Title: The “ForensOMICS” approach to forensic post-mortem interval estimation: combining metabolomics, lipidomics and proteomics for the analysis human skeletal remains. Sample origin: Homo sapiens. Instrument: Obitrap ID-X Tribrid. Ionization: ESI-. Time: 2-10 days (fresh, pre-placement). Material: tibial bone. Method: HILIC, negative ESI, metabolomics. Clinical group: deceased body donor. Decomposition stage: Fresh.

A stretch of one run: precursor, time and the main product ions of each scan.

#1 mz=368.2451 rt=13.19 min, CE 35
172.1494/30.4
199.0443/32.5
224.0760/55.7
241.1295/26.5
246.2925/29.9
268.0664/38.5
324.0919/100.0

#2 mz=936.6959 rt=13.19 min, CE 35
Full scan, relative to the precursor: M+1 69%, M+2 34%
159.9139/70.0
236.1732/74.9
332.7021/77.0
344.7487/69.0
406.6639/72.4
532.1033/77.9
532.3351/81.2
595.0167/83.6
625.4951/83.5
638.3035/100.0
643.1042/90.4
688.5217/94.4
699.3834/81.6
822.5211/83.2

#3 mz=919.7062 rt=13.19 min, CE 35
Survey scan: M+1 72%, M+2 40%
741.6042/16.6
742.6073/25.6
743.6066/100.0
875.7029/43.4

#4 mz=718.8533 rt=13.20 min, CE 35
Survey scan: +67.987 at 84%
174.9564/100.0
203.2507/27.2
242.9438/74.5
310.9319/24.4
311.9114/22.2
337.1102/23.0
378.9182/48.2
552.6036/27.1
594.9952/22.9

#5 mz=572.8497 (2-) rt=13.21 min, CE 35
164.9263/62.5
173.4078/100.0
174.9550/51.2
177.4744/9.3
200.7862/11.4
201.2407/10.2
232.9132/44.1
242.8695/10.0
242.9420/21.9
300.9005/34.6
368.8875/43.1
480.2980/11.9
553.4350/11.8
588.5933/11.6

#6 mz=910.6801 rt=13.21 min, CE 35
101.0092/58.1
103.9081/53.1
170.9162/87.5
314.0158/95.7
342.8412/86.5
386.2473/99.4
797.2563/100.0

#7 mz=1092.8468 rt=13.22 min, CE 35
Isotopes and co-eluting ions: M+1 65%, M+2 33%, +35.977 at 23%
133.1173/68.6
205.2498/72.2
241.9936/80.4
245.0306/100.0
297.1045/80.4
302.2635/83.0
306.2870/77.5
350.1311/93.2
427.8347/86.0
596.1165/94.0
659.8605/90.2
660.2307/88.0
769.4692/80.9
905.0876/95.1

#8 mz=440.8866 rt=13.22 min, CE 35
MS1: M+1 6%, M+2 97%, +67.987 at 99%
75.9473/5.2
91.1085/5.1
96.9970/5.0
146.9604/31.3
174.9551/100.0
273.2132/5.4
304.9126/73.6
331.2619/6.3

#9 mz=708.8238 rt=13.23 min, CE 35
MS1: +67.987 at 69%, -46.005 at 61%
125.9785/31.8
164.9267/58.5
174.9563/100.0
232.9148/45.0
258.0782/27.5
300.9026/31.1
368.8898/49.8
371.1581/40.6
532.4352/35.4

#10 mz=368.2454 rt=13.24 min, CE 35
166.0881/28.4
222.1063/31.0
224.0757/63.3
268.0639/38.5
296.0960/51.8
324.0454/33.2
324.0911/100.0

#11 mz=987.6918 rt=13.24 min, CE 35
112.9848/5.2
687.4845/4.0
941.7800/100.0

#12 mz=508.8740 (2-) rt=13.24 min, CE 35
146.9601/4.9
173.4044/36.3
174.9550/53.5
238.3615/4.4
304.9124/100.0
320.9449/4.6
372.8999/10.3
422.2537/4.8
427.1880/4.4
440.8888/5.0
646.2678/4.5
910.6874/4.7
922.7227/4.9
953.6060/4.4

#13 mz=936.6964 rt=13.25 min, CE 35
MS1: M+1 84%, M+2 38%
94.9945/51.2
99.9992/60.0
124.1580/90.5
140.1420/78.2
275.9898/100.0
308.1340/88.3
800.8233/92.0
864.8865/92.5

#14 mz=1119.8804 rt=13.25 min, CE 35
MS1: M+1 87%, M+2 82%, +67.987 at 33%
109.9494/4.1
122.0596/4.2
148.0808/4.6
240.8346/6.1
245.9736/5.9
320.9070/6.4
596.7408/8.8
861.5334/7.3
941.7805/100.0
1055.8689/8.5
1085.8896/7.1

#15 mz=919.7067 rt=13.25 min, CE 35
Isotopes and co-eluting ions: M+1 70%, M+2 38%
741.6039/20.3
742.6064/100.0
874.7028/50.6

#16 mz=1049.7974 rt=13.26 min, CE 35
132.9604/69.7
168.9635/77.1
278.0912/100.0
371.7646/88.6
453.8049/86.6

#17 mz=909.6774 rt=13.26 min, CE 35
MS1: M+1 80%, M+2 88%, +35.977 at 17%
99.1042/42.6
106.9839/61.8
111.1155/55.6
120.8545/56.5
194.0874/83.2
238.8439/80.1
264.9045/75.3
365.7907/95.7
456.0868/92.7
710.2286/100.0
794.5785/82.8
794.6667/86.9

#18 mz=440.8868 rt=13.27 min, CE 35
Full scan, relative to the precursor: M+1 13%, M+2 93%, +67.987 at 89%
69.9985/5.7
146.9604/30.7
161.8767/6.8
174.9552/100.0
179.8930/6.5
230.1340/7.0
250.9734/7.3
304.9124/84.4
325.8719/6.3

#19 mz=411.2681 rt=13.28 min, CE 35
75.9579/49.5
78.9184/100.0
86.9301/45.1
89.9079/46.4
138.8479/50.5
304.3143/64.3

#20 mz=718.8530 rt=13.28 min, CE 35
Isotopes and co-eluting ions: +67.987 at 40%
89.9563/21.0
146.1532/20.3
171.0193/18.0
174.9563/100.0
242.9430/36.8
310.9314/39.0
336.8477/19.3
378.9183/34.4
508.1137/17.7
672.3639/23.5

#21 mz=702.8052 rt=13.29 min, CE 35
87.0076/31.2
158.1639/43.7
164.9277/50.9
174.9563/81.2
214.2081/35.3
223.0399/38.7
294.8855/72.7
304.9153/100.0
467.3124/35.0
492.8283/40.8
665.9171/44.9

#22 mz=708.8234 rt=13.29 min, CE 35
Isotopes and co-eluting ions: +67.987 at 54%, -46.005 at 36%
164.9269/62.4
174.8024/34.4
174.9560/100.0
242.9427/53.7
368.8918/55.4
425.3094/42.1
542.4002/45.3
623.3748/42.6
653.6080/41.5

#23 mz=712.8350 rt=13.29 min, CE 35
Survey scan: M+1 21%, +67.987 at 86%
104.8884/15.7
174.9562/61.2
304.9143/100.0
313.0965/18.0
324.8122/15.5
328.3807/16.5
329.2742/15.4
372.9009/39.6
698.2015/17.2

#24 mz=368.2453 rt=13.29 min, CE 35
94.9475/24.6
106.8448/25.4
125.9727/25.9
199.0443/27.1
203.2615/30.3
224.0758/72.2
296.0977/71.9
324.0922/100.0

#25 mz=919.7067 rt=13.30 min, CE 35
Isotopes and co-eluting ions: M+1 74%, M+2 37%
741.6038/21.0
742.6062/100.0
874.7022/47.9

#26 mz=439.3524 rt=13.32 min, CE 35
112.9913/29.4
166.9234/100.0
174.9550/79.6
187.1087/30.4
234.9103/71.1
242.9426/34.8
268.8852/30.5
272.0005/28.6
272.8707/29.9

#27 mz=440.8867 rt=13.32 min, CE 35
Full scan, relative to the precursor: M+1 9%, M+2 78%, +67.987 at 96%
146.9605/44.6
154.9761/5.6
174.9551/100.0
258.8145/6.0
304.9126/89.5

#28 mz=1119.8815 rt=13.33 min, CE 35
147.9850/6.8
151.9816/7.0
187.0179/8.7
278.1695/9.0
304.7209/8.5
380.9954/8.9
444.8804/8.8
677.2755/11.3
793.1877/8.8
889.5941/9.7
941.7812/100.0
969.2875/10.9
1032.1199/9.7
1055.8612/10.6

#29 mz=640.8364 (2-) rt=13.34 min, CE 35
164.9264/30.7
173.4068/100.0
174.9553/29.0
232.1992/7.5
232.9133/26.8
242.9422/18.6
300.9015/14.1
360.5116/8.3
368.8874/23.3
392.1182/8.3
436.8731/9.9
504.8610/9.5
790.9144/7.6
1251.9243/12.3

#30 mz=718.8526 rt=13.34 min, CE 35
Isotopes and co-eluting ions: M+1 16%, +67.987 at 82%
112.8464/20.7
174.9564/100.0
212.0697/21.9
240.9565/22.0
242.9445/56.5
310.9313/48.1
353.9221/23.3
378.9190/37.8
379.2103/22.1
382.0724/20.3
452.9814/24.2
459.7760/22.4
467.0250/20.8
672.3634/34.0

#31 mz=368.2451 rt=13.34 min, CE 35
99.0578/24.7
197.2492/25.5
199.0438/38.3
224.0771/33.3
251.9993/27.6
296.0966/48.7
324.0919/100.0

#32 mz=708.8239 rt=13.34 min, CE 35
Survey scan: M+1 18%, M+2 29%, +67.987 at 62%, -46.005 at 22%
124.0546/25.6
164.9275/100.0
174.9558/54.5
177.1779/24.4
187.1300/32.4
232.9150/29.0
234.1098/28.2
242.9428/37.9
300.9026/28.4
368.8883/39.1
388.9815/32.1

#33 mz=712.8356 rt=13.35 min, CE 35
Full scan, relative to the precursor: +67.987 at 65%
81.0149/21.2
83.0691/17.6
103.8563/19.2
104.0287/20.1
174.9562/54.9
177.8785/21.2
304.9150/100.0
305.2653/25.7
372.9008/28.1
571.1729/20.5

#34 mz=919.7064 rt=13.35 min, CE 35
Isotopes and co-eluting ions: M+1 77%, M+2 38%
741.6049/18.0
742.6072/100.0
874.7034/50.7

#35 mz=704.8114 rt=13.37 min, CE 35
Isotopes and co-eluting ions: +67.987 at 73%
128.7186/15.4
147.2923/25.5
147.3008/22.8
147.3100/59.3
147.3198/28.0
147.3286/24.3
173.4033/100.0
173.4124/17.7
200.5650/14.6
226.8330/15.0
294.5670/16.7
337.4472/15.8
362.5822/14.4
415.2570/15.9

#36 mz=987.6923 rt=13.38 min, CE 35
941.7801/100.0

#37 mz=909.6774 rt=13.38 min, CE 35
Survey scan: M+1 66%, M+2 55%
94.9281/47.5
104.1046/48.6
116.0062/65.6
121.9968/63.3
166.8006/76.2
177.1081/83.2
236.9237/100.0
271.0616/86.6
344.9681/95.3
416.1210/88.2

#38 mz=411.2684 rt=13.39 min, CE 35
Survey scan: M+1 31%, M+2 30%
77.8973/30.8
78.9184/100.0
98.0014/40.2
138.9268/37.5
151.8423/32.5
305.7379/35.2

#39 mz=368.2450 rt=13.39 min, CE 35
78.9967/36.9
84.9104/35.7
104.9164/34.5
143.9087/32.2
199.0440/47.0
224.0759/55.4
246.1595/37.7
264.2745/33.5
296.0971/83.4
324.0916/100.0
331.1262/34.2
335.3606/39.4
337.8924/34.0
365.7043/34.2

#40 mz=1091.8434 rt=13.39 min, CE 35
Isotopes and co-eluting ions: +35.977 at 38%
114.0754/60.1
138.9551/71.6
329.8552/100.0
391.9176/91.6
415.9344/88.1
463.1804/93.5
950.0751/99.9

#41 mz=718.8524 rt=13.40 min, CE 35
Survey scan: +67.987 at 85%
114.9483/14.7
174.9564/100.0
242.9441/28.3
310.9313/45.4
313.9510/17.7
378.9185/32.1
380.7852/17.6
386.0419/20.2
443.3941/20.0
518.8369/21.5
562.1768/19.5
672.3619/24.7

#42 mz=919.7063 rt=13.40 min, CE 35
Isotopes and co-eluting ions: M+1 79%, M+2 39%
610.5093/4.4
741.6038/23.1
742.6066/100.0
874.7029/50.6

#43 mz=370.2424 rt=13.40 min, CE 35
68.9954/37.3
71.0611/25.7
112.9848/100.0
161.8897/29.8
164.9267/35.3
240.2398/33.0

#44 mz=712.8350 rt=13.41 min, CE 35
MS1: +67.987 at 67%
112.9855/17.4
126.0927/17.0
129.1174/22.0
174.9565/68.5
241.1042/18.5
273.7212/18.1
304.9146/100.0
311.1943/18.6
372.9009/21.1

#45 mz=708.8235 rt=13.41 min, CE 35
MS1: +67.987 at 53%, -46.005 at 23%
164.9272/85.2
174.9564/100.0
181.1197/30.3
192.0493/30.8
215.8642/32.4
233.0454/29.0
300.9026/32.4
338.1794/30.5
368.8896/83.4
384.1819/32.0
416.6962/31.6
530.6628/33.9
612.1011/33.7

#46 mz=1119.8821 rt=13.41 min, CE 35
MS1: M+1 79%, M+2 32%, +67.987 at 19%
200.7649/5.0
201.1013/5.0
281.8331/6.0
407.8444/6.8
705.1449/6.2
741.7808/6.9
861.8401/7.0
941.7819/100.0
1047.4463/6.7
1055.8687/7.9

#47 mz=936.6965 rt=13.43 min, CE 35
108.8506/63.8
113.0381/64.2
133.0332/64.6
191.9572/100.0
206.8969/76.3
299.7584/88.2
566.8365/86.8
695.3065/88.8

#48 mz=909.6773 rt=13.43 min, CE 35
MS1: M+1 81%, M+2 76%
177.1072/66.5
251.0170/77.9
283.7252/80.5
307.0428/81.5
310.3789/85.5
344.9334/75.9
406.4788/79.1
437.9704/98.8
461.7786/84.4
492.7405/99.0
523.8168/84.7
529.4635/83.0
663.9886/100.0
699.6365/91.8

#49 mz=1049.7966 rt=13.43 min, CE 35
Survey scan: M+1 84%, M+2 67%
132.8553/64.3
213.0679/100.0
240.7814/86.4
279.1668/86.0
380.1791/98.6

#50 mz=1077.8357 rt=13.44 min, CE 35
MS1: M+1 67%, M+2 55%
128.1677/5.3
173.1856/7.7
247.7958/8.2
575.3297/8.9
639.1096/9.2
790.1257/10.4
941.7801/100.0
1075.2737/9.1

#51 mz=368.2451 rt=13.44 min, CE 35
97.8990/56.4
194.0474/42.9
202.1847/52.4
224.0756/67.3
296.0971/100.0
324.0916/97.7

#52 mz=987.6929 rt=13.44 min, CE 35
112.9848/5.0
687.4822/4.4
941.7793/100.0

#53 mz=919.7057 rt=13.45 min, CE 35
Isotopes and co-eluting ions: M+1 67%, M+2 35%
741.6033/21.1
742.6063/100.0
874.7020/36.8

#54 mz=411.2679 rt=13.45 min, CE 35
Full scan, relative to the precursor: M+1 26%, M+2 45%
78.9184/100.0
114.8987/50.0
127.9238/45.9
130.1616/49.2
145.1159/44.6
194.1493/46.4
233.9537/42.4
394.2669/45.9

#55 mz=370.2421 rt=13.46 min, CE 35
73.3049/14.0
76.2378/12.4
94.1465/13.1
107.6505/13.5
112.9850/44.2
173.4079/100.0
192.0768/15.2
201.3320/13.3
222.3379/13.0
364.1805/13.0

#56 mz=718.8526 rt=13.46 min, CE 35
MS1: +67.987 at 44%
143.0161/20.0
147.1105/18.0
174.9416/20.3
174.9564/100.0
242.9431/35.1
378.9187/38.4
436.3153/22.5
476.2759/23.4
606.2872/20.5
672.3610/39.5
709.4207/21.5

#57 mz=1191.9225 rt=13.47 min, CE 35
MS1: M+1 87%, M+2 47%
110.0904/8.4
121.0609/9.7
141.1606/13.0
222.7499/14.1
292.8140/16.1
333.1777/15.0
439.9949/16.1
503.0836/14.3
541.6862/15.4
968.8724/14.0
982.7666/15.6
1013.8197/77.4
1055.8658/100.0

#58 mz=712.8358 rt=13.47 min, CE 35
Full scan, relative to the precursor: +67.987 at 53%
99.8944/16.8
114.0688/16.1
174.9562/55.3
202.9707/18.6
304.9142/100.0
372.9010/25.7
407.1173/18.0
418.7410/20.0
440.8885/23.5
478.3868/20.4

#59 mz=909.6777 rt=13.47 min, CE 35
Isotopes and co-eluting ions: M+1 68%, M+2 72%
106.0803/60.8
253.1591/76.8
468.6510/91.9
522.8868/100.0
661.2889/95.1

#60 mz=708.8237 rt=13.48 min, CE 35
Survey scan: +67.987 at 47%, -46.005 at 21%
88.0167/31.1
93.0572/28.2
95.0319/29.3
164.9276/100.0
174.9554/64.8
227.9027/34.3
242.9436/51.3
302.7696/34.6
328.2007/36.1
368.8897/57.2
449.2513/31.7
452.5439/37.6
567.5623/34.8
583.2704/38.6

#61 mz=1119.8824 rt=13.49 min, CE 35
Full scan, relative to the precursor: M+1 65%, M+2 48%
108.1155/4.4
115.1576/4.6
123.8841/5.5
152.8282/5.6
218.8808/7.1
227.1724/6.9
259.1615/8.0
413.0176/8.5
457.0385/7.9
548.9978/8.3
691.6146/8.3
856.4146/8.1
941.7783/18.9
942.7832/100.0

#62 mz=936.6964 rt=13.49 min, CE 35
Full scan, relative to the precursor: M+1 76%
99.8725/36.9
107.9146/50.5
156.9966/61.4
170.1225/68.0
179.8078/69.1
224.8605/78.3
263.8130/76.5
342.8107/87.2
350.3149/86.4
419.1049/100.0
442.6756/86.4
603.8195/78.2
643.5035/98.1
692.6996/93.6

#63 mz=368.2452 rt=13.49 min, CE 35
82.0603/28.8
98.9105/30.7
127.1149/28.6
128.1022/29.9
170.0129/28.4
188.7870/29.5
190.9249/28.2
199.0449/39.1
209.9526/32.9
224.0764/87.7
296.0967/62.2
298.1553/28.0
324.0916/100.0
358.0568/37.3

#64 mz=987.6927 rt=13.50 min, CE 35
687.4872/4.8
923.7642/4.4
941.7807/100.0

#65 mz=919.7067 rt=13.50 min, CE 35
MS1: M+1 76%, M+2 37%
741.6044/20.5
742.6069/100.0
874.7026/37.8

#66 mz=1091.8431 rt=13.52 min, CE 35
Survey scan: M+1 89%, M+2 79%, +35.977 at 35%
202.8351/81.9
233.1407/75.1
301.3482/87.8
311.8259/82.2
312.2318/77.1
323.1537/91.4
323.3061/90.3
414.0422/92.8
451.7542/89.6
536.8856/87.4
573.6143/91.8
670.8903/96.1
919.3624/88.2
1071.3020/100.0

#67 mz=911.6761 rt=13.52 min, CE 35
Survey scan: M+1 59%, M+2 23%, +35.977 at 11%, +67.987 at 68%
115.1424/48.8
150.9139/72.1
183.9675/66.2
195.0280/75.3
206.9622/70.1
245.8562/84.7
257.8276/83.1
578.1553/100.0
695.7498/84.1
760.1676/91.7
804.4128/97.2
841.8182/97.9

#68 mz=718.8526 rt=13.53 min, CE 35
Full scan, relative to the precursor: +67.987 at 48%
89.0601/14.4
111.9615/13.4
174.9564/100.0
242.9437/38.7
360.4310/16.3
378.9192/26.2

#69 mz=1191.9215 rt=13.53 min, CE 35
115.1093/10.4
134.0124/9.6
295.1015/15.6
409.6578/14.5
436.7524/14.9
575.9658/15.0
680.8027/15.3
853.2911/16.1
997.7890/18.8
1013.8178/82.8
1055.8662/100.0

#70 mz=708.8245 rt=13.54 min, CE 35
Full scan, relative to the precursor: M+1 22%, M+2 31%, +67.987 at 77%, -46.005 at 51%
112.0330/39.1
136.1651/34.4
164.9277/65.4
174.9565/100.0
221.2513/42.4
242.9428/46.3
348.7342/38.9
360.1316/47.5
368.8886/65.6
510.9332/44.0

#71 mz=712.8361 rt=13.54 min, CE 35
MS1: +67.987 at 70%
114.8584/13.8
174.9564/58.9
230.9680/15.7
277.0997/15.9
304.9145/100.0
372.9015/22.6
424.8745/15.2
508.1551/16.5

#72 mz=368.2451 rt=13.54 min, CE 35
91.0331/35.2
91.9555/36.8
115.9630/31.6
224.0763/55.0
229.9537/32.8
246.1481/32.7
264.0343/29.9
324.0916/100.0
324.3208/31.8
329.0805/47.2

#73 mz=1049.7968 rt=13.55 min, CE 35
107.0097/53.9
110.9898/56.0
173.1529/72.9
265.0431/79.9
339.0721/93.3
482.2656/100.0
484.1227/87.7

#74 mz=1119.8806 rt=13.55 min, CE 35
241.3042/4.8
245.1909/5.0
247.9829/5.5
563.7668/7.0
941.7809/100.0
1055.8671/11.3

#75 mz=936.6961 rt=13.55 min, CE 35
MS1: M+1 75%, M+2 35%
95.0469/38.7
109.1002/48.6
151.0864/55.3
160.0640/68.7
182.8817/61.3
344.3958/78.4
594.6139/78.7
615.1117/77.8
675.1757/82.7
739.5190/100.0
920.2776/86.1

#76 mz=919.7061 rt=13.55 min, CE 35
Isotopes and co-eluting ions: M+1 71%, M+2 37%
741.6049/23.6
742.6072/100.0
874.7031/55.2

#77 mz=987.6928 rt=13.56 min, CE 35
941.7798/100.0

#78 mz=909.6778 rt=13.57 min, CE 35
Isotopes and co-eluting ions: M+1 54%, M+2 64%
102.0497/49.9
113.9148/57.1
149.9188/81.6
151.8588/66.6
248.0388/76.6
295.9557/98.6
313.2037/96.1
335.9861/81.8
358.3383/80.4
360.6828/86.6
608.4801/100.0

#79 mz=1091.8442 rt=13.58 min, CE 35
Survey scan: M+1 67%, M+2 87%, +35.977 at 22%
114.8374/62.7
117.0076/59.5
201.8234/79.9
333.3159/100.0
458.3046/94.5
613.3538/91.3
999.3127/93.7
1077.8623/93.7

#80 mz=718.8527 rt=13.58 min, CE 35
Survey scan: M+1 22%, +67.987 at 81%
86.0926/18.6
174.9564/100.0
186.7997/16.6
242.9436/41.8
310.9312/29.1
378.9178/32.9

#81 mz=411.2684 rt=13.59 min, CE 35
78.9184/100.0
94.1196/37.1
121.0283/39.4
139.0776/36.9
142.9130/40.4
206.9133/37.1

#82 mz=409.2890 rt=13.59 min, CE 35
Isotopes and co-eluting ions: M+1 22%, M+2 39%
70.6573/14.2
74.3320/14.5
91.5702/13.5
98.9475/15.6
107.6009/17.4
125.5005/14.1
173.4044/100.0
241.8118/13.8
250.4805/15.6

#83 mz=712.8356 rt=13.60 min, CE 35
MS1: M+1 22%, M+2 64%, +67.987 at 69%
98.0700/17.6
145.9209/18.9
174.9566/51.8
178.2092/17.6
244.7354/16.8
257.8755/18.3
304.9148/100.0
372.9017/31.6
440.8900/24.0
499.4682/20.2
521.4759/16.7

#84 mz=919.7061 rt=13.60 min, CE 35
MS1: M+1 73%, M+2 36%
741.6047/24.2
742.6072/100.0
874.7033/35.7

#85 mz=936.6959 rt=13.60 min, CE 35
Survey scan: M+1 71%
139.1425/92.4
152.9909/88.9
166.8248/90.3
185.9927/86.4
196.1072/84.5
225.1208/95.8
246.9078/100.0

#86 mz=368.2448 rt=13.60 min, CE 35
84.9857/38.2
126.9076/40.3
224.0759/93.8
296.0965/76.1
324.0920/100.0

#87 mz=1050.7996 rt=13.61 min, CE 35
105.0024/63.9
113.9914/57.2
126.9164/60.3
128.9357/65.8
144.0144/65.4
194.0113/79.9
203.8568/77.6
324.7053/83.3
424.8665/88.4
1041.2137/100.0

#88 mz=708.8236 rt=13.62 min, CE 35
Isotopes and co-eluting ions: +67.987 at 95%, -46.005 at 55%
142.9300/34.4
164.9273/84.2
174.9564/100.0
178.1130/34.0
242.9430/37.4
254.2247/35.4
300.9018/43.8
368.8898/82.9
436.8778/53.8
542.5823/34.3
571.5322/33.2
648.6311/37.6

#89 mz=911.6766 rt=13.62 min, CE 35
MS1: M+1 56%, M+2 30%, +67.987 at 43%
129.1180/62.5
147.0399/73.0
176.2193/83.9
199.1563/84.4
303.0414/88.1
313.2044/100.0

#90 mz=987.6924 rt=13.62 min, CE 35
112.9848/4.3
941.7794/100.0

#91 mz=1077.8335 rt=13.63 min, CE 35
123.0251/5.9
161.9494/7.2
209.2347/6.6
244.1725/7.8
266.7007/6.5
287.7627/6.6
287.8039/7.2
651.9405/8.2
718.2205/8.9
805.7393/7.9
866.5002/6.9
924.1481/8.6
941.7808/100.0
1013.8261/8.0
